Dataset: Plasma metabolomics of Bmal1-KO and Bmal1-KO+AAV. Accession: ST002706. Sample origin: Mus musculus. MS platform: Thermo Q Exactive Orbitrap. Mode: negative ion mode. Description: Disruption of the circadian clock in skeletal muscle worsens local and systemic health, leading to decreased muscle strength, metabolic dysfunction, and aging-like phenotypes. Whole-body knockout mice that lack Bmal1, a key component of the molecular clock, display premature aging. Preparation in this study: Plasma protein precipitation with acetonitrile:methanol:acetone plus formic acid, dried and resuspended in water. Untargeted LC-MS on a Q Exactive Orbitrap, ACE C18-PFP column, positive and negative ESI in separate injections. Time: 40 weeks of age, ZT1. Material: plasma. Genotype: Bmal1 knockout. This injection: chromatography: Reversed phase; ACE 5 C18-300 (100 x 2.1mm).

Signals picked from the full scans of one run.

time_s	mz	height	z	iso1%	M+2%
3	116.928	5.5e7	-	-	-
3	117.928	6.2e6	1	7	-
3	115.921	3.0e6	-	-	-
3	114.934	2.8e6	-	-	-
3	118.927	1.5e6	-	-	-
4	134.865	2.0e6	-	-	-
4	132.868	1.9e6	-	-	-
4	180.900	2.1e6	1	3	32
4	136.910	1.5e6	-	-	-
4	170.871	1.2e6	-	-	-
4	258.915	1.0e6	1	6	8
4	231.931	8.8e5	1	13	-
4	126.881	8.3e5	-	-	-
5	146.938	1.5e7	1	1	1
5	190.928	1.3e7	1	4	-
5	308.863	3.3e6	1	9	8
5	336.858	2.1e6	1	10	12
5	102.948	2.0e6	1	1	-
5	144.943	9.7e5	-	-	-
5	188.933	8.7e5	-	-	-
5	240.911	8.6e5	-	-	-
6	121.029	8.7e5	1	7	-
7	161.045	1.2e6	1	7	-
23	88.988	3.6e6	-	-	-
34	89.024	1.5e6	1	3	-
38	304.913	2.6e6	1	5	-
38	402.916	2.3e6	1	32	32
38	114.988	1.5e6	1	13	15
38	418.894	1.4e6	1	23	18
38	146.961	1.3e6	1	3	1
38	386.939	9.3e5	-	-	-
38	158.978	2.2e7	1	13	15
38	174.956	1.7e7	1	4	1
38	288.936	8.3e6	1	17	14
38	272.959	7.7e6	1	29	28
38	130.983	3.1e6	1	11	13
39	244.964	8.2e5	1	25	32
39	356.923	1.5e6	1	19	13
39	424.911	1.3e6	1	18	13
39	408.933	1.0e6	1	34	27
39	226.966	8.8e6	1	16	13
39	242.943	4.0e6	1	5	1
39	310.931	2.4e6	1	6	2
39	362.940	7.5e6	1	18	15
39	294.953	6.0e6	1	16	13
39	378.918	2.6e6	1	7	-
39	430.928	2.2e6	1	21	17
39	446.905	1.8e6	1	7	-
39	200.965	1.1e6	1	5	-
40	514.892	1.7e6	1	9	-
40	498.915	1.6e6	1	22	17
40	566.902	1.4e6	1	24	19
40	582.879	1.2e6	1	13	-
40	634.889	9.8e5	1	22	19
40	650.867	9.0e5	1	16	9
40	91.003	3.1e6	-	-	-
41	452.922	1.7e7	1	8	3
41	520.909	1.2e7	1	10	4
41	588.897	9.6e6	1	11	4
41	656.884	5.2e6	1	13	5
41	724.872	3.8e6	1	14	5
41	604.871	3.0e6	1	12	11
41	792.859	2.8e6	1	18	5
41	672.858	2.1e6	1	14	12
41	740.846	1.7e6	1	14	12
41	860.847	1.5e6	1	15	-
41	808.833	1.4e6	1	20	12
41	89.024	1.1e6	-	-	-
41	928.834	1.0e6	1	19	-
41	876.821	9.0e5	1	22	11
41	112.985	9.9e7	1	2	-
41	248.960	4.3e7	1	5	2
41	316.947	3.4e7	1	6	2
41	180.973	2.3e7	1	4	1
41	384.935	2.0e7	1	7	3
41	468.896	3.4e6	1	9	11
41	536.883	3.3e6	1	9	12
41	332.921	2.6e6	1	6	-
41	400.909	2.5e6	1	7	9
41	264.934	1.7e6	1	5	8
42	96.960	1.1e6	-	-	-
42	128.959	8.1e5	-	-	-
42	442.894	4.5e6	-	-	-
42	510.881	3.8e6	-	-	-
42	578.868	2.8e6	-	-	-
42	646.856	1.8e6	-	-	-
42	444.891	1.4e6	-	-	-
42	512.878	1.3e6	-	-	-
42	714.844	1.2e6	-	-	-
42	458.868	1.0e6	-	-	-
42	580.866	9.6e5	-	-	-
42	238.931	1.4e7	1	4	30
42	306.919	1.2e7	1	4	32
42	374.906	5.4e6	-	-	-
42	500.852	1.9e6	-	-	-
42	376.903	1.7e6	-	-	-
42	434.862	1.5e6	-	-	-
42	568.839	1.3e6	-	-	-
42	502.850	1.2e6	-	-	-
42	322.891	8.9e5	-	-	-
42	636.827	8.9e5	-	-	-
42	570.836	8.6e5	-	-	-
42	296.890	1.1e7	1	4	61
42	170.944	6.5e6	1	2	34
42	364.877	3.7e6	-	-	-
42	366.874	2.3e6	-	-	-
42	432.865	2.2e6	-	-	-
42	422.836	1.6e6	-	-	-
42	424.833	1.5e6	-	-	-
42	490.824	1.4e6	-	-	-
42	492.821	1.3e6	-	-	-
42	300.884	1.1e6	-	-	-
42	560.808	9.8e5	-	-	-
42	558.811	9.6e5	-	-	-
42	312.863	9.5e5	-	-	-
42	550.779	9.0e5	-	-	-
42	102.956	3.7e7	-	-	-
42	104.954	1.3e7	1	1	-
42	228.903	8.7e6	1	2	68
42	354.848	2.6e6	-	-	-
42	356.846	2.5e6	-	-	-
42	482.792	1.3e6	-	-	-
42	480.795	1.1e6	-	-	-
42	412.807	1.0e6	-	-	-
42	232.896	9.4e5	-	-	-
42	540.750	9.2e5	-	-	-
43	286.861	9.7e6	1	2	95
43	290.855	3.0e6	-	-	-
43	472.763	1.4e6	-	-	-
43	414.804	1.3e6	-	-	-
43	530.721	8.9e5	-	-	-
43	588.680	8.6e5	-	-	-
43	470.766	8.5e5	-	-	-
43	474.760	8.4e5	-	-	-
43	160.915	4.9e6	-	-	-
43	162.912	3.3e6	-	-	-
43	346.817	2.9e6	-	-	-
43	344.820	2.2e6	-	-	-
43	464.731	1.3e6	-	-	-
43	348.814	1.3e6	-	-	-
43	580.648	9.2e5	-	-	-
43	402.778	8.6e5	-	-	-
43	406.772	8.5e5	-	-	-
43	522.689	8.5e5	-	-	-
43	578.650	8.2e5	-	-	-
43	276.832	1.3e7	-	-	-
43	218.874	8.3e6	1	2	103
43	158.978	4.0e6	1	12	14
43	222.868	2.7e6	-	-	-
43	462.734	1.6e6	-	-	-
43	404.775	1.3e6	-	-	-
43	478.708	1.0e6	-	-	-
43	148.949	8.6e5	1	18	51
43	460.737	8.1e5	-	-	-
43	278.829	1.6e7	1	1	49
43	336.788	3.7e6	-	-	-
43	338.785	2.5e6	-	-	-
43	334.791	2.4e6	-	-	-
43	454.702	1.9e6	-	-	-
43	282.823	1.7e6	-	-	-
43	394.746	1.5e6	-	-	-
43	456.699	1.1e6	-	-	-
43	450.708	9.4e5	-	-	-
43	520.692	8.0e5	-	-	-
43	452.705	2.0e6	-	-	-
43	570.619	1.2e6	-	-	-
43	512.660	9.9e5	-	-	-
43	568.622	8.8e5	-	-	-
43	340.782	8.7e5	-	-	-
43	572.616	8.4e5	-	-	-
44	266.804	1.8e7	-	-	-
44	270.798	1.7e7	-	-	-
44	212.839	6.1e6	-	-	-
44	272.795	5.6e6	-	-	-
44	576.564	1.7e6	-	-	-
44	214.836	1.4e6	-	-	-
44	558.593	1.1e6	-	-	-
44	510.663	9.6e5	-	-	-
44	588.590	9.5e5	-	-	-
44	92.928	9.6e7	-	-	-
44	94.925	6.3e7	-	-	-
44	268.801	2.7e7	-	-	-
44	150.886	1.9e7	-	-	-
44	152.883	1.8e7	-	-	-
44	210.842	1.3e7	-	-	-
44	208.845	1.0e7	-	-	-
44	96.922	1.0e7	-	-	-
44	284.775	8.1e6	-	-	-
44	154.881	5.8e6	-	-	-
44	286.772	5.4e6	-	-	-
44	282.777	4.8e6	-	-	-
44	288.769	1.9e6	-	-	-
44	468.679	1.6e6	-	-	-
44	578.561	1.5e6	-	-	-
44	586.593	1.4e6	-	-	-
44	574.567	1.2e6	-	-	-
44	396.743	1.1e6	-	-	-
44	584.596	9.4e5	-	-	-
44	580.559	9.0e5	-	-	-
44	274.792	8.7e5	-	-	-
44	528.635	8.5e5	-	-	-
44	526.638	8.2e5	-	-	-
44	226.816	2.7e6	-	-	-
44	296.800	2.1e6	-	-	-
44	224.819	2.0e6	-	-	-
44	352.762	1.6e6	-	-	-
44	470.676	1.5e6	-	-	-
44	228.813	1.4e6	-	-	-
44	410.720	1.1e6	-	-	-
44	354.759	1.1e6	-	-	-
44	472.673	8.4e5	-	-	-
44	412.718	8.2e5	-	-	-
44	592.539	8.2e5	-	-	-
44	294.803	4.0e6	-	-	-
44	300.749	1.1e6	-	-	-
44	350.765	9.6e5	-	-	-
44	292.806	3.2e6	-	-	-
44	236.845	1.3e6	-	-	-
44	234.848	1.2e6	-	-	-
44	191.995	1.2e6	-	-	-
44	596.622	8.1e5	-	-	-
44	480.705	8.1e5	-	-	-
45	222.049	1.6e6	-	-	-
45	304.832	1.4e6	-	-	-
45	302.835	1.3e6	-	-	-
45	362.791	9.0e5	-	-	-
45	179.056	7.7e7	1	7	-
45	225.061	2.5e7	1	9	-
45	89.024	2.2e7	1	3	-
45	154.062	1.7e7	1	7	-
45	161.045	1.4e7	-	-	-
45	119.035	1.1e7	1	4	-
45	113.024	1.1e7	1	6	-
45	101.024	9.3e6	-	-	-
45	143.035	8.7e6	-	-	-
45	71.013	4.3e6	-	-	-
45	131.035	3.3e6	-	-	-
45	149.045	2.3e6	-	-	-
45	87.008	1.9e6	-	-	-
45	104.035	1.2e6	-	-	-
45	118.051	7.7e6	-	-	-
45	298.114	2.0e6	-	-	-
45	126.003	1.4e6	-	-	-
46	444.673	2.3e6	-	-	-
46	458.651	1.5e6	-	-	-
46	516.609	1.1e6	-	-	-
46	520.603	1.1e6	-	-	-
46	382.720	1.0e6	-	-	-
46	810.395	9.5e5	-	-	-
46	812.393	9.4e5	-	-	-
46	324.762	2.8e6	-	-	-
46	386.715	2.5e6	-	-	-
46	384.718	2.4e6	-	-	-
46	342.733	2.1e6	-	-	-
46	442.676	2.0e6	-	-	-
46	502.632	1.8e6	-	-	-
46	460.648	1.8e6	-	-	-
46	402.689	1.5e6	-	-	-
46	560.590	1.5e6	-	-	-
46	518.606	1.4e6	-	-	-
46	562.587	1.4e6	-	-	-
46	400.692	1.4e6	-	-	-
46	446.671	1.4e6	-	-	-
46	504.629	1.4e6	-	-	-
46	388.712	1.4e6	-	-	-
46	212.021	1.2e6	-	-	-
46	500.635	1.2e6	-	-	-
46	340.736	1.1e6	-	-	-
46	462.645	1.1e6	-	-	-
46	346.727	9.1e5	-	-	-
46	404.686	8.7e5	-	-	-
46	326.759	5.7e6	-	-	-
46	328.756	4.9e6	-	-	-
46	344.730	2.1e6	-	-	-
46	330.753	2.0e6	-	-	-
46	124.007	3.0e7	1	2	-
46	203.021	3.4e6	1	8	36
46	325.124	1.1e6	-	-	-
46	359.836	1.1e6	-	-	-
46	145.062	1.8e7	1	6	-
46	181.966	1.0e7	-	-	-
46	183.963	3.7e6	-	-	-
46	166.860	2.8e6	-	-	-
46	239.925	2.4e6	-	-	-
46	357.838	1.7e6	-	-	-
46	297.883	1.7e6	-	-	-
46	299.880	1.6e6	-	-	-
46	241.921	1.5e6	-	-	-
46	355.842	1.3e6	-	-	-
46	415.797	9.2e5	-	-	-
46	304.071	9.2e5	-	-	-
46	373.813	8.7e5	-	-	-
46	108.902	7.1e6	-	-	-
46	260.979	4.2e6	1	7	31
46	168.857	3.2e6	-	-	-
46	175.024	1.6e6	-	-	-
46	320.935	1.0e6	-	-	-
47	215.033	1.1e9	1	7	33
47	219.034	5.5e6	1	7	17
47	110.899	5.4e6	-	-	-
47	112.896	1.1e6	-	-	-
47	318.938	1.1e6	-	-	-
47	170.855	1.1e6	-	-	-
47	195.051	5.6e6	-	-	-
47	258.982	3.1e6	-	-	-
47	78.918	1.4e6	-	-	-
47	247.023	1.1e6	-	-	-
47	159.030	1.0e6	-	-	-
47	71.013	8.4e5	-	-	-
47	197.022	2.5e6	-	-	-
47	177.040	2.5e6	1	5	-
47	80.916	1.3e6	-	-	-
47	218.032	2.5e7	-	-	-
47	213.017	6.7e6	-	-	-
47	80.974	5.5e6	-	-	-
47	193.035	2.7e6	-	-	-
47	155.011	1.2e6	-	-	-
47	124.991	6.4e6	1	2	5
47	223.045	3.7e6	-	-	-
47	82.971	2.8e6	-	-	-
48	147.030	9.0e5	-	-	-
48	367.105	2.3e7	1	16	-
48	366.108	5.6e6	-	-	-
48	152.996	1.7e6	-	-	-
48	241.029	1.2e6	-	-	-
48	117.019	8.1e5	-	-	-
48	146.046	2.6e6	1	4	-
48	409.986	8.9e5	-	-	-
49	292.072	5.9e6	1	10	33
49	257.054	4.9e6	-	-	-
49	165.040	4.0e6	-	-	-
49	242.079	2.6e6	-	-	-
49	259.051	1.5e6	-	-	-
49	350.031	1.1e6	-	-	-
49	407.989	8.2e5	-	-	-
49	323.078	1.7e6	1	13	-
50	135.030	3.8e7	1	4	-
50	174.088	1.9e7	1	7	1
50	131.082	3.5e6	1	6	-
50	163.025	3.3e6	1	7	-
50	256.059	1.7e6	-	-	-
50	242.052	9.4e5	-	-	-
50	139.984	9.3e5	-	-	-
50	164.039	9.0e5	-	-	-
50	232.047	3.1e6	1	7	32
50	210.065	2.4e6	1	9	32
50	290.005	1.4e6	-	-	-
50	347.964	8.6e5	-	-	-
50	349.961	8.3e5	-	-	-
50	192.988	2.2e6	-	-	-
50	292.002	1.0e6	-	-	-
50	214.998	3.3e6	-	-	-
50	197.808	1.4e6	-	-	-
50	216.994	1.1e6	-	-	-
51	306.968	1.5e6	1	15	-
51	126.905	6.1e7	-	-	-
51	161.009	2.0e6	1	7	-
51	185.022	1.5e6	1	5	-
51	195.811	1.2e6	-	-	-
51	162.839	1.0e6	-	-	-
51	158.033	8.5e5	-	-	-
52	157.037	6.2e7	1	5	1
52	193.013	6.7e6	1	4	34
52	114.031	1.6e6	1	2	-
52	160.842	1.0e6	-	-	-
52	272.954	1.5e6	1	5	65
52	129.019	2.7e6	1	5	-
53	191.020	3.1e6	-	-	-
53	199.038	5.4e7	1	7	32
53	209.067	5.9e6	1	7	-
53	162.978	1.7e6	1	4	32
54	105.019	1.0e7	-	-	-
54	132.030	1.2e6	-	-	-
55	414.988	1.2e6	-	-	-
55	450.964	8.2e5	1	14	65
55	393.005	3.1e6	1	12	32
55	357.029	1.9e6	1	12	-
55	75.008	1.6e6	-	-	-
55	187.047	1.3e6	1	5	-
55	371.023	9.3e5	1	16	35
55	269.054	2.0e6	1	9	32
55	671.100	1.1e6	1	25	-
56	351.021	1.5e6	1	13	12
56	649.119	1.9e6	1	28	5
56	207.014	1.2e6	1	9	-
56	313.065	3.0e7	1	11	2
56	149.045	5.1e6	1	6	-
56	329.039	2.1e6	-	-	-
56	627.137	4.0e6	1	23	5
57	215.067	2.6e6	-	-	-
57	444.135	1.1e6	1	19	-
57	130.062	4.1e6	1	5	-
57	88.040	1.9e6	-	-	-
57	166.039	1.2e6	-	-	-
58	736.225	1.1e6	1	27	-
58	344.996	9.0e5	1	21	17
58	273.073	9.1e5	-	-	-
58	291.083	5.2e8	1	11	2
58	315.041	1.2e7	1	11	3
58	605.155	1.2e7	1	24	-
